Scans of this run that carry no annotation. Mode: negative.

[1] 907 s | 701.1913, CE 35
665.259=100

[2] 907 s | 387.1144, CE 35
341.146=100

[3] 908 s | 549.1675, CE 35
503.239=100

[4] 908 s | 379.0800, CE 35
217.090=9
341.166=100
342.134=20
343.188=10

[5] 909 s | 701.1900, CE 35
665.339=100

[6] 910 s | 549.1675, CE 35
503.290=100

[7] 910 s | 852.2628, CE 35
665.357=100
808.101=22

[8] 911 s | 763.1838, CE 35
383.388=9
443.348=5
485.083=12
601.367=21
638.724=6
665.295=100
745.269=16

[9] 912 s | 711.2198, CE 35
503.228=8
525.044=20
548.170=19
665.316=65
666.412=36
668.025=100
676.301=9

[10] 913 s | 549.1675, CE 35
503.303=100

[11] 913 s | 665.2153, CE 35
221.027=5
323.110=8
341.068=29
383.204=100
442.953=17
485.295=30

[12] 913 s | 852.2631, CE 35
665.324=100
808.175=19

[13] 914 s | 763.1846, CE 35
341.262=5
485.321=5
601.082=8
665.287=100

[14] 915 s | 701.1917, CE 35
541.110=4
665.286=100
666.274=66
667.356=22

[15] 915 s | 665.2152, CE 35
221.174=4
323.208=6
341.060=31
383.135=100
442.949=17
485.280=40

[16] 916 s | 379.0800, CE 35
217.079=10
341.157=100
342.149=21
343.255=10

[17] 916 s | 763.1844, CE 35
341.183=4
383.288=16
389.051=6
421.053=9
442.932=10
503.072=11
601.212=14
665.298=100
727.449=5
745.291=22

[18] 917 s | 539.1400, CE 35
178.909=6
377.305=14
503.192=100

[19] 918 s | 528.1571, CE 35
185.918=98
246.158=5
341.189=45
396.144=21
484.116=100
492.116=8

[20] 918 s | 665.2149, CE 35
323.054=23
341.132=60
365.223=4
383.251=100
442.661=9
443.279=11
485.203=46
503.127=6
646.986=4

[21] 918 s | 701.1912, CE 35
503.065=4
665.263=100
666.290=76
667.298=27

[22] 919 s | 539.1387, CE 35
377.187=9
503.204=100

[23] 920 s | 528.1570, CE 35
185.878=100
246.000=13
341.166=23
396.039=23
484.202=98
492.018=15
509.740=4

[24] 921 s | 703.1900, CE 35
442.950=4
665.253=100
666.281=71
667.327=26

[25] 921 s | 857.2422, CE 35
503.243=78
512.324=55
515.293=27
582.847=65
589.675=36
628.085=38
665.168=72
667.812=46
669.282=48
670.301=58
708.818=100
726.932=32
799.271=76
819.356=70
820.863=65
839.303=74

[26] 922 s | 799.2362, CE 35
277.136=36
457.074=32
535.907=43
664.696=43
665.348=61
666.232=100
669.509=22
693.714=46
699.121=71
752.271=64

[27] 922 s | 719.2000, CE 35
275.065=7
377.176=22
378.403=5
437.133=100
496.206=30
497.119=90
528.958=4
539.263=17
554.228=7
556.155=6
557.224=5
588.952=10
610.877=5
654.974=4
682.941=15

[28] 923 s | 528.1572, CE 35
185.223=6
185.956=89
246.046=8
341.125=18
366.222=7
380.101=4
396.223=16
484.139=100
484.781=4
491.368=8
492.149=26

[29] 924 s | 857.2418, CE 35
511.009=96
664.244=47
665.397=100
666.059=74
667.404=92
668.382=33
725.436=27
746.485=25
770.849=33
820.215=81
821.100=43
839.136=43

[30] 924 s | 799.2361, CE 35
340.852=60
397.324=29
457.094=83
565.487=38
607.330=25
612.084=64
651.551=61
657.055=65
664.979=45
669.503=100
729.678=49
731.938=44
737.147=25
753.180=96

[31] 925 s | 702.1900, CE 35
665.302=100
666.411=77

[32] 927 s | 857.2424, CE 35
341.140=6
514.894=22
566.229=21
574.977=83
667.248=9
667.874=9
821.181=100
839.389=11

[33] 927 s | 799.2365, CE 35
297.719=31
457.110=42
465.278=36
665.298=54
667.430=38
668.525=90
709.205=99
709.989=66
711.466=34
780.688=100

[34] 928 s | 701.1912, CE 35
665.274=100
666.249=39

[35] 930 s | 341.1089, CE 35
100.967=5
112.997=20
118.950=19
130.950=8
142.993=23
160.978=22
178.981=100

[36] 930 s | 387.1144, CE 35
341.156=100

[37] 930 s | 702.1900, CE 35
665.282=100
666.302=27

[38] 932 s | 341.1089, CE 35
100.868=7
112.872=16
118.993=14
130.870=6
143.021=22
148.980=4
161.008=21
178.929=100

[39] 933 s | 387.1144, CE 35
341.166=100

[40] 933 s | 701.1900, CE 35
665.270=100

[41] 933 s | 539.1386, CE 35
377.239=8
493.097=4
503.201=100

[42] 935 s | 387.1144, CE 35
341.135=100

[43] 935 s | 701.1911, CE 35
539.227=4
665.264=100

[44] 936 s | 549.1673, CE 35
503.227=100

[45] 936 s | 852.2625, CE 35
665.366=100
718.389=5
808.356=20

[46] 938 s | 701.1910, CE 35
665.264=100

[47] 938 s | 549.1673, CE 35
503.224=100

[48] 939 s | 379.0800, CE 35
217.034=12
341.186=100
342.144=14
343.247=9

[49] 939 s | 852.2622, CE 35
665.312=100
808.107=24

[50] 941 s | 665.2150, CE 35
323.119=7
340.991=27
383.171=100
443.063=20
485.223=26

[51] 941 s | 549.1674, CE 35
503.207=100

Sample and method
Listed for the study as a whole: food metagenome, blank sample
MS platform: LTQ-FT (Thermo Fisher Scientific)
This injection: organism: food metagenome; food: Tofu
Study: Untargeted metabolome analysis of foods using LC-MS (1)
